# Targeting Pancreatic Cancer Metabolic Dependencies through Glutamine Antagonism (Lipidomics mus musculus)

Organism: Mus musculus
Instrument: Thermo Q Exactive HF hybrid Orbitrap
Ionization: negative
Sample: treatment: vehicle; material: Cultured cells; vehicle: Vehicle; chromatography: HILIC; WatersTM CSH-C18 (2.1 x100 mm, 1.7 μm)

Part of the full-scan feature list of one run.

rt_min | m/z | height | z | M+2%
16.94 | 669.6049 | 1.2e4 | - | -
16.94 | 1475.9949 | 1.1e4 | - | -
16.94 | 711.6150 | 7.6e3 | - | -
16.94 | 1543.3722 | 7.5e3 | - | -
16.96 | 479.4836 | 3.8e4 | 1 | -
16.96 | 695.6210 | 3.1e4 | 1 | -
16.96 | 850.4721 | 1.1e4 | - | -
16.96 | 391.4295 | 9.8e3 | - | -
16.99 | 863.6935 | 2.1e4 | - | -
16.99 | 727.6586 | 1.7e4 | - | -
16.99 | 675.6307 | 1.6e4 | 1 | -
16.99 | 724.6841 | 1.2e4 | - | -
17.01 | 771.6849 | 1.7e4 | 1 | -
17.01 | 756.5490 | 9.0e3 | - | -
17.03 | 801.6954 | 1.7e4 | 1 | -
17.03 | 774.6765 | 1.3e4 | - | -
17.03 | 1415.9974 | 9.6e3 | 1 | -
17.03 | 768.7101 | 9.3e3 | 1 | -
17.03 | 798.7209 | 8.7e3 | 1 | -
17.03 | 928.6264 | 6.9e3 | - | -
17.05 | 712.6396 | 6.7e4 | 1 | -
17.05 | 722.6681 | 3.4e4 | 1 | -
17.05 | 708.6520 | 1.3e4 | - | -
17.05 | 836.6427 | 6.6e3 | - | -
17.08 | 929.5988 | 1.1e4 | - | -
17.10 | 853.6097 | 9.5e3 | 1 | -
17.10 | 1616.3888 | 6.2e3 | - | -
17.12 | 763.5779 | 3.2e4 | 1 | 14
17.12 | 754.5517 | 2.3e4 | - | -
17.12 | 371.0661 | 1.6e4 | - | -
17.12 | 783.5693 | 6.5e3 | - | -
17.14 | 895.6570 | 2.1e4 | - | -
17.16 | 1430.0143 | 5.6e4 | 1 | 41
17.16 | 1456.0296 | 4.3e4 | 1 | 41
17.16 | 717.5722 | 2.7e4 | 1 | -
17.16 | 1403.9973 | 2.6e4 | 1 | -
17.16 | 1478.0115 | 1.3e4 | 1 | -
17.16 | 855.5628 | 8.0e3 | - | -
17.18 | 796.5990 | 4.2e4 | - | -
17.18 | 738.6998 | 3.6e4 | 1 | -
17.18 | 741.6741 | 3.5e4 | 1 | -
17.18 | 714.6553 | 1.2e4 | 1 | -
17.18 | 811.7163 | 1.1e4 | - | -
17.18 | 869.6342 | 7.8e3 | - | -
17.18 | 808.7419 | 7.5e3 | - | -
17.18 | 944.6265 | 6.7e3 | - | -
17.21 | 785.7006 | 3.4e4 | 1 | -
17.21 | 843.6519 | 1.8e4 | - | -
17.21 | 758.6815 | 1.3e4 | 1 | -
17.21 | 565.3484 | 8.4e3 | - | -
17.21 | 919.6026 | 6.8e3 | - | -
17.23 | 824.6185 | 3.0e4 | - | -
17.23 | 782.7259 | 2.4e4 | 1 | -
17.23 | 937.7045 | 1.4e4 | - | -
17.23 | 852.6076 | 1.3e4 | - | -
17.23 | 493.4995 | 1.3e4 | 1 | -
17.23 | 972.6478 | 1.1e4 | 1 | -
17.23 | 780.7102 | 6.7e3 | - | -
17.25 | 867.6357 | 1.3e4 | - | -
17.25 | 783.6851 | 8.2e3 | - | -
17.25 | 753.6745 | 6.6e3 | - | -
17.27 | 1691.4095 | 7.3e3 | 1 | -
17.30 | 791.6782 | 2.8e4 | 1 | -
17.30 | 926.6238 | 1.8e4 | 1 | -
17.30 | 791.6099 | 1.0e4 | - | -
17.30 | 883.5844 | 6.8e3 | - | -
17.32 | 794.6526 | 6.5e3 | - | -
17.34 | 797.5926 | 3.1e4 | - | -
17.34 | 765.6625 | 1.2e4 | - | -
17.34 | 655.3930 | 6.9e3 | - | -
17.34 | 1016.8630 | 6.8e3 | - | -
17.36 | 862.6879 | 2.4e4 | 1 | -
17.36 | 971.6453 | 1.6e4 | - | -
17.36 | 896.6569 | 8.7e3 | - | -
17.36 | 866.6016 | 8.5e3 | 1 | -
17.36 | 858.5617 | 6.2e3 | - | -
17.38 | 752.7147 | 1.5e4 | 1 | -
17.38 | 723.6521 | 1.0e4 | - | -
17.38 | 761.6238 | 8.9e3 | - | -
17.38 | 772.6966 | 6.7e3 | - | -
17.41 | 799.7162 | 1.8e4 | 1 | -
17.41 | 796.7417 | 1.6e4 | - | -
17.41 | 755.6897 | 1.2e4 | - | -
17.41 | 829.7266 | 9.9e3 | - | -
17.41 | 1015.8602 | 9.0e3 | - | -
17.41 | 881.6096 | 7.9e3 | - | -
17.43 | 805.6250 | 7.0e4 | 1 | -
17.43 | 822.6417 | 2.2e4 | - | -
17.45 | 507.5145 | 2.6e4 | 1 | -
17.45 | 767.6895 | 1.5e4 | - | -
17.45 | 882.5823 | 1.1e4 | - | -
17.45 | 764.7149 | 1.0e4 | - | -
17.47 | 393.2939 | 3.8e4 | - | -
17.47 | 701.5951 | 1.9e4 | - | -
17.47 | 798.5957 | 1.9e4 | - | -
17.47 | 901.6437 | 8.7e3 | - | -
17.47 | 469.0293 | 7.5e3 | - | -
17.49 | 463.3465 | 1.7e4 | 1 | -
17.49 | 630.3691 | 1.4e4 | - | -
17.49 | 825.6173 | 1.2e4 | - | -
17.52 | 904.8466 | 1.2e4 | 1 | -
17.52 | 907.8210 | 1.2e4 | - | -
17.52 | 630.5585 | 6.2e3 | - | -
17.54 | 879.6076 | 2.5e4 | 1 | -
17.56 | 968.6706 | 4.4e4 | - | -
17.56 | 769.7054 | 2.5e4 | 1 | -
17.56 | 807.6286 | 1.5e4 | 1 | -
17.56 | 852.6339 | 1.5e4 | - | -
17.56 | 729.6263 | 1.4e4 | - | -
17.56 | 834.6592 | 1.2e4 | - | -
17.58 | 759.6192 | 6.2e4 | 1 | 16
17.58 | 810.7573 | 3.4e4 | 1 | -
17.58 | 766.7308 | 3.0e4 | 1 | -
17.58 | 813.7322 | 2.5e4 | 1 | -
17.58 | 786.7127 | 1.6e4 | - | -
17.58 | 659.5485 | 1.2e4 | - | -
17.58 | 477.3439 | 9.8e3 | - | -
17.58 | 687.5796 | 9.3e3 | - | -
17.60 | 970.6743 | 1.5e4 | - | -
17.60 | 375.1791 | 9.5e3 | - | -
17.60 | 787.5056 | 8.2e3 | - | -
17.63 | 908.6495 | 1.7e4 | - | -
17.63 | 589.5164 | 8.9e3 | - | -
17.63 | 778.7307 | 8.1e3 | - | -
17.63 | 836.6192 | 7.6e3 | - | -
17.63 | 567.5364 | 7.0e3 | - | -
17.63 | 830.5393 | 6.4e3 | - | -
17.63 | 1076.8210 | 6.4e3 | - | -
17.65 | 851.6313 | 2.6e4 | - | -
17.65 | 730.6296 | 8.2e3 | - | -
17.65 | 441.2876 | 7.0e3 | - | -
17.67 | 521.5305 | 1.1e4 | - | -
17.67 | 954.6533 | 9.0e3 | - | -
17.67 | 421.2993 | 8.7e3 | - | -
17.67 | 740.4476 | 6.4e3 | - | -
17.69 | 969.6734 | 3.4e4 | - | -
17.69 | 909.6521 | 1.2e4 | - | -
17.69 | 909.6002 | 6.6e3 | - | -
17.74 | 780.7463 | 2.1e4 | 1 | -
17.74 | 783.7214 | 9.6e3 | - | -
17.74 | 619.5679 | 6.9e3 | - | -
17.74 | 582.4023 | 6.5e3 | - | -
17.74 | 595.5677 | 6.4e3 | - | -
17.76 | 905.8303 | 2.1e4 | 1 | -
17.76 | 621.5837 | 8.5e3 | - | -
17.76 | 863.6909 | 8.2e3 | - | -
17.78 | 847.6719 | 3.6e4 | 1 | 23
17.78 | 877.6648 | 2.7e4 | 1 | -
17.78 | 607.5680 | 7.2e3 | - | -
17.81 | 792.7464 | 1.1e4 | - | -
17.81 | 395.2663 | 6.2e3 | - | -
17.83 | 588.5116 | 3.6e4 | - | -
17.83 | 421.2037 | 1.1e4 | - | -
17.83 | 921.7146 | 7.2e3 | - | -
17.83 | 788.6532 | 6.8e3 | - | -
17.85 | 835.6169 | 1.0e4 | - | -
17.85 | 594.1650 | 8.2e3 | - | -
17.85 | 613.3972 | 7.7e3 | - | -
17.87 | 535.5463 | 1.5e4 | - | -
17.87 | 790.6142 | 1.1e4 | - | -
17.87 | 413.2703 | 6.8e3 | - | -
17.90 | 794.7621 | 3.7e4 | 1 | -
17.90 | 797.7369 | 2.3e4 | - | -
17.90 | 838.7882 | 2.2e4 | - | -
17.90 | 391.1535 | 1.4e4 | - | -
17.90 | 879.6663 | 7.8e3 | - | -
17.90 | 505.1475 | 7.6e3 | - | -
17.90 | 633.5836 | 7.2e3 | - | -
17.90 | 493.3656 | 6.3e3 | - | -
17.92 | 833.6583 | 1.8e4 | - | -
17.92 | 841.7631 | 1.4e4 | - | -
17.92 | 658.5897 | 6.3e3 | - | -
17.92 | 404.3104 | 6.3e3 | - | -
17.94 | 850.6348 | 5.7e4 | - | -
17.94 | 787.6504 | 8.7e3 | - | -
17.94 | 661.6876 | 6.7e3 | - | -
18.00 | 789.6119 | 2.0e4 | - | -
18.00 | 488.3960 | 8.1e3 | - | -
18.00 | 623.5990 | 6.7e3 | - | -
18.03 | 539.3381 | 9.3e3 | - | -
18.03 | 652.6090 | 7.6e3 | - | -
18.03 | 489.3014 | 6.8e3 | - | -
18.03 | 745.4584 | 6.7e3 | - | -
18.05 | 808.7775 | 1.9e4 | - | -
18.05 | 614.3917 | 1.0e4 | - | -
18.05 | 392.1775 | 1.0e4 | - | -
18.05 | 549.5620 | 8.8e3 | - | -
18.05 | 649.6151 | 8.8e3 | - | -
18.05 | 647.5993 | 8.0e3 | - | -
18.08 | 861.6875 | 2.7e4 | - | -
18.08 | 508.3742 | 2.0e4 | - | -
18.08 | 465.3333 | 1.7e4 | - | -
18.08 | 629.5553 | 1.5e4 | - | -
18.08 | 420.2427 | 1.1e4 | - | -
18.08 | 684.4346 | 7.2e3 | - | -
18.08 | 651.9133 | 7.1e3 | - | -
18.08 | 656.5562 | 6.2e3 | - | -
18.11 | 951.6470 | 2.8e4 | - | -
18.11 | 779.5970 | 1.2e4 | - | -
18.11 | 953.6488 | 1.1e4 | - | -
18.11 | 363.2576 | 9.9e3 | - | -
18.11 | 1040.7103 | 8.3e3 | - | -
18.11 | 635.5994 | 8.1e3 | - | -
18.13 | 393.2936 | 4.5e4 | - | -
18.13 | 391.4247 | 1.6e4 | - | -
18.13 | 409.2912 | 1.0e4 | - | -
18.13 | 465.1704 | 7.7e3 | - | -
18.13 | 637.6150 | 7.7e3 | - | -
18.13 | 438.2894 | 7.4e3 | - | -
18.13 | 583.3532 | 6.4e3 | - | -
18.15 | 940.7837 | 5.1e4 | 1 | -
18.15 | 923.7940 | 2.5e4 | - | -
18.15 | 423.2263 | 1.2e4 | - | -
18.15 | 965.8040 | 8.1e3 | - | -
18.15 | 631.3716 | 6.4e3 | - | -
18.18 | 506.1480 | 1.3e4 | - | -
18.18 | 801.6663 | 7.6e3 | - | -
18.18 | 505.5774 | 6.7e3 | - | -
18.20 | 507.3719 | 5.7e4 | - | -
18.20 | 822.7935 | 2.9e4 | - | -
18.20 | 487.2268 | 1.8e4 | 1 | -
18.20 | 539.5049 | 9.1e3 | - | -
18.20 | 505.1730 | 7.1e3 | - | -
18.22 | 453.3046 | 1.6e4 | - | -
18.24 | 952.6493 | 2.1e4 | - | -
18.24 | 577.5935 | 8.2e3 | - | -
18.26 | 651.6306 | 7.2e3 | - | -
18.28 | 894.6824 | 3.7e4 | - | -
18.28 | 358.2868 | 9.0e3 | - | -
18.28 | 987.7924 | 8.9e3 | - | -
18.28 | 1077.8230 | 6.9e3 | - | -
18.31 | 418.3257 | 1.3e4 | - | -
18.31 | 502.1382 | 6.3e3 | - | -
18.33 | 381.1133 | 1.4e4 | - | -
18.33 | 405.2680 | 1.1e4 | - | -
18.33 | 661.6151 | 8.1e3 | - | -
18.33 | 938.7045 | 7.0e3 | - | -
18.33 | 876.7071 | 6.9e3 | - | -
18.35 | 832.6616 | 4.6e4 | - | -
18.35 | 419.2394 | 4.2e4 | - | -
18.35 | 393.2945 | 4.1e4 | - | -
18.35 | 391.1504 | 1.6e4 | 1 | -
18.35 | 473.2190 | 1.5e4 | - | -
18.35 | 920.7144 | 1.5e4 | - | -
18.35 | 370.1696 | 1.4e4 | - | -
18.35 | 946.7728 | 1.3e4 | - | -
18.35 | 379.1563 | 1.1e4 | - | -
18.35 | 359.1551 | 9.6e3 | - | -
18.35 | 374.3180 | 7.7e3 | - | -
18.35 | 555.2144 | 7.6e3 | - | -
18.35 | 675.6308 | 7.4e3 | - | -
18.35 | 368.3616 | 7.3e3 | - | -
18.35 | 405.9779 | 7.3e3 | - | -
18.35 | 621.4690 | 7.2e3 | - | -
18.35 | 415.0925 | 6.7e3 | - | -
18.35 | 1083.7590 | 6.7e3 | - | -
18.35 | 353.2314 | 6.2e3 | - | -
18.37 | 993.6941 | 2.9e4 | - | -
18.37 | 920.7573 | 2.1e4 | - | -
18.37 | 357.1219 | 1.2e4 | - | -
18.37 | 895.6831 | 1.2e4 | - | -
18.37 | 995.6963 | 1.1e4 | - | -
18.37 | 663.6308 | 8.1e3 | - | -
18.37 | 528.4272 | 7.9e3 | - | -
18.37 | 504.2173 | 7.6e3 | - | -
18.37 | 1041.7127 | 7.0e3 | - | -
18.40 | 677.6463 | 7.5e3 | - | -
18.40 | 1181.8683 | 6.9e3 | - | -
18.42 | 941.7936 | 3.3e4 | 1 | 38
18.42 | 969.8185 | 2.9e4 | - | -
18.42 | 395.1944 | 1.4e4 | - | -
18.42 | 352.2552 | 1.2e4 | - | -
18.42 | 417.3048 | 1.1e4 | - | -
18.42 | 395.2431 | 9.1e3 | - | -
18.42 | 411.2705 | 6.8e3 | - | -
18.42 | 404.3104 | 6.7e3 | - | -
18.44 | 383.1751 | 9.5e3 | - | -
18.44 | 406.2268 | 8.7e3 | - | -
18.46 | 831.6590 | 6.3e4 | - | -
18.46 | 508.1484 | 9.4e3 | - | -
18.46 | 434.2582 | 6.5e3 | - | -
18.48 | 919.7119 | 2.1e4 | - | -
18.48 | 412.2167 | 1.3e4 | - | -
18.48 | 665.6466 | 7.9e3 | - | -
18.48 | 401.1434 | 6.7e3 | - | -
18.48 | 460.3306 | 6.7e3 | - | -
18.48 | 523.2567 | 6.3e3 | - | -
18.48 | 703.6622 | 6.2e3 | - | -
18.50 | 875.7073 | 1.5e4 | - | -
18.50 | 382.1695 | 8.1e3 | - | -
18.50 | 1206.9463 | 6.5e3 | - | -
18.50 | 434.2161 | 6.5e3 | - | -
18.50 | 905.6961 | 6.4e3 | - | -
18.52 | 365.2335 | 2.0e4 | - | -
18.52 | 407.1876 | 1.8e4 | - | -
18.52 | 451.2854 | 1.3e4 | 1 | -
18.52 | 1019.8186 | 9.6e3 | 1 | -
18.52 | 995.7744 | 9.0e3 | 1 | -
18.52 | 369.3010 | 6.8e3 | - | -
18.55 | 369.2408 | 4.8e4 | - | -
18.55 | 391.4282 | 1.6e4 | - | -
18.55 | 459.3271 | 1.5e4 | - | -
18.55 | 428.3383 | 7.1e3 | - | -
18.55 | 534.4097 | 6.7e3 | - | -
18.55 | 679.6620 | 6.5e3 | - | -
18.55 | 534.2847 | 6.5e3 | - | -
18.57 | 994.6962 | 2.2e4 | - | -
18.57 | 393.1720 | 1.8e4 | - | -
18.57 | 446.3579 | 1.6e4 | - | -
18.57 | 465.7751 | 7.7e3 | - | -
18.57 | 579.4119 | 7.5e3 | - | -
18.57 | 353.2006 | 6.5e3 | - | -
18.59 | 465.3247 | 3.3e4 | - | -
18.59 | 1118.8671 | 8.0e3 | 1 | -
18.59 | 487.2857 | 7.3e3 | - | -
18.59 | 996.6983 | 6.6e3 | - | -
18.59 | 516.4271 | 6.2e3 | - | -
18.61 | 435.3149 | 2.0e4 | - | -
18.61 | 1082.7572 | 8.4e3 | - | -
18.61 | 488.3173 | 6.7e3 | - | -
18.63 | 368.2476 | 2.2e4 | - | -
18.63 | 696.3165 | 9.8e3 | - | -
18.63 | 363.2519 | 7.2e3 | - | -
18.65 | 873.7060 | 4.8e4 | 1 | -
18.65 | 501.2426 | 2.1e4 | - | -
18.65 | 389.2914 | 1.5e4 | - | -
18.65 | 450.2452 | 1.4e4 | - | -
18.65 | 691.6621 | 9.4e3 | - | -
18.65 | 909.6825 | 9.1e3 | 1 | -
18.65 | 961.7588 | 8.7e3 | - | -
18.65 | 571.3394 | 7.2e3 | - | -
18.65 | 1206.9470 | 7.1e3 | - | -
18.65 | 398.1692 | 6.5e3 | - | -
18.67 | 993.8721 | 5.7e4 | 1 | -
18.67 | 357.2833 | 3.7e4 | - | -
18.67 | 394.2882 | 2.8e4 | - | -
18.67 | 651.6058 | 1.5e4 | - | -
18.67 | 535.3679 | 1.5e4 | - | -
18.70 | 359.1842 | 6.5e4 | 1 | -
18.70 | 561.4871 | 1.5e4 | - | -
18.70 | 560.2482 | 1.1e4 | - | -
18.70 | 657.5866 | 1.1e4 | - | -
18.70 | 466.3281 | 1.0e4 | - | -
18.70 | 373.2783 | 1.0e4 | - | -
18.70 | 705.6777 | 8.1e3 | - | -
18.70 | 454.1050 | 6.6e3 | - | -
18.72 | 368.2420 | 6.3e4 | - | -
18.72 | 394.1482 | 4.9e4 | 1 | -
18.72 | 391.1743 | 4.1e4 | - | -
18.72 | 362.1588 | 4.0e4 | 1 | -
18.72 | 623.5740 | 3.7e4 | 1 | -
18.72 | 1003.8123 | 3.1e4 | 1 | -
18.72 | 595.5427 | 2.6e4 | - | -
18.72 | 695.3130 | 2.3e4 | - | -
18.72 | 424.1778 | 1.9e4 | 1 | -
18.72 | 422.2139 | 1.6e4 | - | -
18.72 | 501.1348 | 1.3e4 | - | -
18.72 | 1043.8552 | 1.0e4 | - | -
18.72 | 1205.9444 | 8.0e3 | - | -
18.72 | 444.1620 | 8.0e3 | - | -
18.72 | 397.1587 | 7.9e3 | - | -
18.72 | 484.2137 | 7.6e3 | - | -
18.72 | 531.4697 | 6.5e3 | - | -
18.72 | 452.1073 | 6.2e3 | - | -
18.74 | 367.1503 | 2.1e4 | - | -
18.74 | 369.1269 | 1.7e4 | - | -
18.74 | 413.1558 | 1.0e4 | - | -
18.74 | 353.3426 | 8.9e3 | - | -
18.74 | 547.4226 | 8.7e3 | - | -
18.74 | 621.4590 | 8.4e3 | - | -
18.74 | 476.1516 | 7.9e3 | - | -
18.74 | 441.2877 | 7.6e3 | - | -
18.74 | 369.9976 | 7.1e3 | - | -
18.74 | 693.6776 | 6.9e3 | - | -
18.74 | 353.0030 | 6.8e3 | - | -
18.74 | 437.1906 | 6.4e3 | - | -
18.77 | 435.3323 | 1.9e4 | - | -
18.77 | 391.1532 | 1.5e4 | - | -
18.77 | 1222.9126 | 1.3e4 | 1 | 67
18.77 | 906.7785 | 9.2e3 | - | -
18.77 | 463.1826 | 7.9e3 | - | -
18.79 | 367.1295 | 2.4e4 | - | -
18.79 | 1055.8730 | 1.5e4 | 1 | -
18.79 | 511.1496 | 8.9e3 | - | -
18.79 | 1180.8660 | 8.0e3 | - | -
18.81 | 393.2945 | 4.2e4 | - | -
18.81 | 507.3805 | 4.2e4 | - | -
18.81 | 410.1620 | 2.7e4 | 1 | -
18.81 | 396.1461 | 2.3e4 | - | -
18.81 | 1133.9047 | 1.6e4 | 1 | -
18.81 | 351.1814 | 1.3e4 | - | -
18.81 | 937.7307 | 1.2e4 | - | -
18.81 | 479.2653 | 1.1e4 | - | -
18.81 | 586.3276 | 9.1e3 | - | -
18.81 | 533.4555 | 8.7e3 | - | -
18.81 | 380.7977 | 8.3e3 | - | -
18.83 | 394.2630 | 3.1e4 | - | -
18.83 | 495.2256 | 1.4e4 | - | -
18.83 | 420.1173 | 6.9e3 | - | -
18.83 | 545.3883 | 6.2e3 | - | -
